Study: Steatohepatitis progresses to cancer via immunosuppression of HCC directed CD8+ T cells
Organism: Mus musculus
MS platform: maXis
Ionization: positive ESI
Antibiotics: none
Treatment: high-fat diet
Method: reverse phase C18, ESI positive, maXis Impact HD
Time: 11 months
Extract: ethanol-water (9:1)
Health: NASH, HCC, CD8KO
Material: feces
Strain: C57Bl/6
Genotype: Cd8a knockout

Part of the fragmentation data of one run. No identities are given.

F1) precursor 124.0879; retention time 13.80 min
ABUNDANT [over 30%] | 124.0882
LESS ABUNDANT [5 to 30%] | 123.0934; 124.0415
LOW ABUNDANCE [up to 5%] | 123.9665

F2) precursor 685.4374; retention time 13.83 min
ABUNDANT [over 30%] | 685.4341
LESS ABUNDANT [5 to 30%] | 101.0716; 132.1086; 217.1914; 250.2559; 273.1950; 277.2205; 289.1493; 325.2806; 336.7325; 347.3592; 552.3264; 641.5016; 664.6289; 682.5401; 683.5544
LOW ABUNDANCE [up to 5%] | 97.0746; 264.2680; 283.2570; 305.2490; 325.2111; 338.3022; 489.4307; 495.2860; 617.5885; 665.5336; 668.6298; 682.6258

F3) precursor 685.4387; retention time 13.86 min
ABUNDANT [over 30%] | 685.4342
LESS ABUNDANT [5 to 30%] | 682.5431; 683.5579
LOW ABUNDANCE [up to 5%] | 124.0909; 259.2029; 265.2542; 321.9602; 331.2308; 359.3011; 438.2964; 496.2691; 497.2460; 524.4701; 553.3577; 594.5154; 616.0047; 625.5120; 647.4882; 647.6128; 665.4191; 666.5657; 671.5928; 681.4549; 681.7230; 682.4355; 682.6375; 683.4248; 683.6442

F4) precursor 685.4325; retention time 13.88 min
ABUNDANT [over 30%] | 685.4349
LESS ABUNDANT [5 to 30%] | 146.1238; 282.2783; 664.6259; 683.5502
LOW ABUNDANCE [up to 5%] | 118.0835; 134.0258; 155.1411; 307.2691; 360.2590; 388.2834; 418.2500; 451.3463; 486.0060; 508.4283; 538.4631; 572.5208; 597.3806; 608.3952; 629.6602; 646.6121; 648.4800; 665.6129; 678.6575; 680.1035; 681.7337; 682.6562; 683.4301

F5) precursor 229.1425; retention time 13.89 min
ABUNDANT [over 30%] | 229.1422
LESS ABUNDANT [5 to 30%] | 115.9673; 145.9564; 147.0880; 163.9696; 181.9499; 182.1225; 186.9819; 189.0999; 189.1179; 190.0945; 211.1321

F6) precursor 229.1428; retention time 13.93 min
ABUNDANT [over 30%] | 229.1413
LESS ABUNDANT [5 to 30%] | 120.9716; 133.0666; 145.9595; 148.0926; 163.9603; 172.1086; 184.8982; 185.0929; 188.1192
LOW ABUNDANCE [up to 5%] | 149.0733

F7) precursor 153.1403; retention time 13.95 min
ABUNDANT [over 30%] | 153.1414
LESS ABUNDANT [5 to 30%] | 111.0914; 136.0868
LOW ABUNDANCE [up to 5%] | 135.0878

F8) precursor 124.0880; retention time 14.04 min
ABUNDANT [over 30%] | 124.0882
LESS ABUNDANT [5 to 30%] | 123.0913; 124.0407
LOW ABUNDANCE [up to 5%] | 123.0600

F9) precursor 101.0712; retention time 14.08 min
ABUNDANT [over 30%] | 101.0714
LESS ABUNDANT [5 to 30%] | 100.0766

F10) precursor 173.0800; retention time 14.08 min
ABUNDANT [over 30%] | 173.0782
LESS ABUNDANT [5 to 30%] | 98.0954; 154.9799
LOW ABUNDANCE [up to 5%] | 169.6973

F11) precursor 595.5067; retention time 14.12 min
ABUNDANT [over 30%] | 264.2718; 576.5737; 595.5076
LESS ABUNDANT [5 to 30%] | 252.2680; 265.2778; 266.2793; 282.2830; 292.3048; 310.3147; 558.5557; 574.5197; 576.5206; 577.5810; 578.5938; 593.4857
LOW ABUNDANCE [up to 5%] | 135.1165; 153.1269; 205.0155; 229.2414; 293.3049; 295.3060; 322.2723; 446.3787; 532.4124; 536.6124; 567.5522; 567.6038; 579.5838

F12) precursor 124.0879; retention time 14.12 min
ABUNDANT [over 30%] | 124.0875
LOW ABUNDANCE [up to 5%] | 85.0735

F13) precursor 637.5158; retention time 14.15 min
ABUNDANT [over 30%] | 330.2566; 637.5151
LESS ABUNDANT [5 to 30%] | 149.1322; 331.2503; 586.1124; 634.4178; 634.7215; 635.5006; 635.7335
LOW ABUNDANCE [up to 5%] | 174.9876; 269.1111; 273.1860; 286.3157; 330.2199; 366.1992; 373.3562; 419.3791; 493.5415; 574.5309; 620.5989; 632.1194; 634.5330; 635.6111

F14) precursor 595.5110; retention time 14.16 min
ABUNDANT [over 30%] | 264.2713; 576.5704; 595.5050
LESS ABUNDANT [5 to 30%] | 101.0746; 163.1486; 174.1468; 177.9822; 237.2388; 265.2769; 278.2177; 282.2889; 283.2855; 312.3475; 531.5162; 574.5103; 577.5777; 579.5853; 592.3535; 593.4999
LOW ABUNDANCE [up to 5%] | 105.1093; 251.9809; 283.2651; 292.2965; 436.4973; 529.5033; 560.5791; 575.5507; 576.8024

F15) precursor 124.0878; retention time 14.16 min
ABUNDANT [over 30%] | 124.0876
LESS ABUNDANT [5 to 30%] | 123.0939; 124.0402
LOW ABUNDANCE [up to 5%] | 123.0553

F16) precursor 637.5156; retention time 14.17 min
ABUNDANT [over 30%] | 637.5193
LESS ABUNDANT [5 to 30%] | 330.2576; 331.2571
LOW ABUNDANCE [up to 5%] | 110.0350; 145.1045; 220.1551; 259.0869; 271.9853; 273.1828; 274.2010; 300.2920; 308.2943; 330.2094; 355.2585; 403.3586; 431.4289; 542.3759; 589.2195; 617.5706; 623.4952; 634.4253; 634.4771; 634.5402; 634.7346; 635.4506; 635.4860; 635.5313; 635.7404

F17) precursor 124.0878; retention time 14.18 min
ABUNDANT [over 30%] | 124.0885
LESS ABUNDANT [5 to 30%] | 123.0906; 124.0413
LOW ABUNDANCE [up to 5%] | 123.9657

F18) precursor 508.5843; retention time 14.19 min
ABUNDANT [over 30%] | 508.5803
LESS ABUNDANT [5 to 30%] | 506.5338
LOW ABUNDANCE [up to 5%] | 226.2621; 226.8849; 241.2727; 254.2499; 256.3032; 257.2622; 284.3344; 309.8201; 505.5140; 506.3012; 506.3523

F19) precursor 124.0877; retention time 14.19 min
ABUNDANT [over 30%] | 124.0416; 124.0872
LESS ABUNDANT [5 to 30%] | 123.0546; 123.0936; 123.9615

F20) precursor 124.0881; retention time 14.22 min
ABUNDANT [over 30%] | 124.0880
LOW ABUNDANCE [up to 5%] | 80.0483

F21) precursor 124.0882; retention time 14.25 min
ABUNDANT [over 30%] | 124.0888
LOW ABUNDANCE [up to 5%] | 80.9252; 83.0602

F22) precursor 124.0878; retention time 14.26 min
ABUNDANT [over 30%] | 124.0866
LESS ABUNDANT [5 to 30%] | 123.0930; 124.0384

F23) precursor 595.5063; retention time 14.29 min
ABUNDANT [over 30%] | 264.2707; 595.5040
LESS ABUNDANT [5 to 30%] | 252.2789; 265.2770; 282.2744; 292.2974; 419.3889; 558.5629; 576.5587; 576.5995; 577.5848; 578.5800; 593.4894
LOW ABUNDANCE [up to 5%] | 83.0583; 186.8946; 193.1295; 283.2880; 284.2804; 288.2079; 327.3396; 339.2906; 454.4097; 489.9087; 529.5018; 578.5324; 590.1724; 592.4036; 592.6005

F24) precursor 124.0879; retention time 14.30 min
ABUNDANT [over 30%] | 124.0885
LOW ABUNDANCE [up to 5%] | 83.0572

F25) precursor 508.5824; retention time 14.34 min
ABUNDANT [over 30%] | 508.5830
LESS ABUNDANT [5 to 30%] | 408.8011; 435.4837; 505.3388; 505.5206; 506.3586; 506.5337
LOW ABUNDANCE [up to 5%] | 85.1027; 194.0806; 242.2514; 268.3025; 377.2385; 463.4117; 464.5175; 505.4540; 506.5745

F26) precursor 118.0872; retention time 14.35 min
ABUNDANT [over 30%] | 118.0864
LESS ABUNDANT [5 to 30%] | 117.9825
LOW ABUNDANCE [up to 5%] | 116.9691

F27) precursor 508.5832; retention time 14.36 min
ABUNDANT [over 30%] | 508.5816
LOW ABUNDANCE [up to 5%] | 219.0419; 237.2586; 256.2625; 268.3004; 270.3168; 390.2103; 443.4709; 504.9177; 505.3423; 506.3899; 506.5366

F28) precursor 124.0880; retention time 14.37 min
ABUNDANT [over 30%] | 124.0878
LOW ABUNDANCE [up to 5%] | 83.0612

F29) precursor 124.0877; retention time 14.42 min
ABUNDANT [over 30%] | 124.0877
LESS ABUNDANT [5 to 30%] | 123.0953; 124.0414
LOW ABUNDANCE [up to 5%] | 123.0531; 123.9672

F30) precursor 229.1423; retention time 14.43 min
ABUNDANT [over 30%] | 229.1446
LESS ABUNDANT [5 to 30%] | 118.9645; 128.9685; 150.0670; 160.8614; 163.1241; 163.9607; 170.0752; 172.0433; 204.9843; 206.0050
LOW ABUNDANCE [up to 5%] | 145.9584; 186.9870

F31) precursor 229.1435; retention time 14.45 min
ABUNDANT [over 30%] | 229.1421
LESS ABUNDANT [5 to 30%] | 119.9745; 145.9542; 162.9985; 174.1155; 181.9751; 189.1170

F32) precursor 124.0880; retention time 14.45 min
ABUNDANT [over 30%] | 124.0888
LESS ABUNDANT [5 to 30%] | 123.0941; 124.0403
LOW ABUNDANCE [up to 5%] | 123.9641

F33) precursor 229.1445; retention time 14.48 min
ABUNDANT [over 30%] | 229.1426
LESS ABUNDANT [5 to 30%] | 145.9509; 148.0822; 163.9689; 167.0609; 184.8890; 189.1146
LOW ABUNDANCE [up to 5%] | 147.9567

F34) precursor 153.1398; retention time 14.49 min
ABUNDANT [over 30%] | 153.1406
LESS ABUNDANT [5 to 30%] | 81.0645
LOW ABUNDANCE [up to 5%] | 108.0770; 109.0965; 125.1079

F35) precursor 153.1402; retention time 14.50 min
ABUNDANT [over 30%] | 153.1405
LESS ABUNDANT [5 to 30%] | 85.0418; 137.1144

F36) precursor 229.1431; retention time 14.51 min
ABUNDANT [over 30%] | 229.1435
LESS ABUNDANT [5 to 30%] | 131.0884; 142.9898; 145.9555; 173.1152; 187.1251; 189.1196; 211.1234
LOW ABUNDANCE [up to 5%] | 186.9818; 199.0779; 212.1289

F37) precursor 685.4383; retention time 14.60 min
ABUNDANT [over 30%] | 685.4383
LESS ABUNDANT [5 to 30%] | 683.5617
LOW ABUNDANCE [up to 5%] | 164.9180; 186.1166; 239.1111; 280.3083; 302.9702; 313.7059; 337.9072; 345.7424; 389.2475; 525.3740; 532.3528; 549.8248; 584.3943; 606.2370; 617.5179; 620.5211; 648.4132; 666.4535; 666.7148; 666.9522; 674.3136; 680.4730; 682.5467; 682.9220; 683.4259

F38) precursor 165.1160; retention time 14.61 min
ABUNDANT [over 30%] | 165.1155
LESS ABUNDANT [5 to 30%] | 83.0596; 96.0542; 123.0894; 124.0893; 125.0869; 147.0949; 148.0639; 148.0905; 149.0832

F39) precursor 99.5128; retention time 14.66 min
ABUNDANT [over 30%] | 88.0049; 97.0115; 98.0095
LESS ABUNDANT [5 to 30%] | 78.9988; 83.9977; 89.0037; 96.9937

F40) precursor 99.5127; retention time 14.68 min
ABUNDANT [over 30%] | 88.0042; 97.0108
LESS ABUNDANT [5 to 30%] | 78.9975; 87.0032; 98.0081
LOW ABUNDANCE [up to 5%] | 88.9984; 90.0315; 96.0086; 97.0638

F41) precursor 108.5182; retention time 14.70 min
ABUNDANT [over 30%] | 87.0049; 96.0088; 98.0135
LESS ABUNDANT [5 to 30%] | 77.0209; 78.0002; 86.0083; 89.0079; 95.0210; 97.0093; 100.9566; 105.0161; 106.0137
LOW ABUNDANCE [up to 5%] | 80.9291; 90.9476

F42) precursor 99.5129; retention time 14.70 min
ABUNDANT [over 30%] | 88.0053; 97.0118
LESS ABUNDANT [5 to 30%] | 77.8875; 77.9999; 79.0002; 83.9958; 87.0044; 96.0090
LOW ABUNDANCE [up to 5%] | 74.9374

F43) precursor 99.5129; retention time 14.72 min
ABUNDANT [over 30%] | 87.0041; 88.0051; 96.0098; 97.0087
LESS ABUNDANT [5 to 30%] | 78.9994; 88.0218; 89.0011; 92.9476; 93.9976; 98.0070
LOW ABUNDANCE [up to 5%] | 77.9968

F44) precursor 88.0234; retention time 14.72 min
ABUNDANT [over 30%] | 86.0075

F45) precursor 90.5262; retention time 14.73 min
ABUNDANT [over 30%] | 87.0034; 88.0054; 88.0223
LESS ABUNDANT [5 to 30%] | 77.9988; 79.0188; 83.9977; 88.9999

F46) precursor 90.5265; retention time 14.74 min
ABUNDANT [over 30%] | 87.0047; 88.0227
LESS ABUNDANT [5 to 30%] | 81.8764; 88.0044
LOW ABUNDANCE [up to 5%] | 79.0156

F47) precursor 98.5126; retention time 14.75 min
ABUNDANT [over 30%] | 87.0053; 88.0023; 95.0151; 96.0093; 97.0097
LESS ABUNDANT [5 to 30%] | 82.9957; 88.0255; 90.9530

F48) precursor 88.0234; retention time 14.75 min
ABUNDANT [over 30%] | 77.3773; 82.9982

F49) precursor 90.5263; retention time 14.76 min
ABUNDANT [over 30%] | 87.0057
LESS ABUNDANT [5 to 30%] | 77.9986; 79.0020; 79.0203; 88.0216
LOW ABUNDANCE [up to 5%] | 74.9365; 77.0134

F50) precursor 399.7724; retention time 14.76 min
ABUNDANT [over 30%] | 339.2235; 357.2319
LESS ABUNDANT [5 to 30%] | 86.0887; 159.0486; 163.0154; 165.0596; 186.9220; 255.9538; 290.9993; 313.2104; 319.1985; 331.2139; 337.2137; 340.2276; 343.2037; 380.2448; 397.2823; 399.7708
LOW ABUNDANCE [up to 5%] | 84.9611; 201.0051; 257.1046; 272.9084; 314.3124; 333.2588; 341.2243; 349.2316; 355.9224; 371.2637

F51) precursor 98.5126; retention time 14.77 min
ABUNDANT [over 30%] | 87.0043; 96.0086
LESS ABUNDANT [5 to 30%] | 74.9380; 81.9578; 84.0128; 86.0206; 88.0051; 88.9482; 89.0016; 90.0091; 94.9992; 97.0079
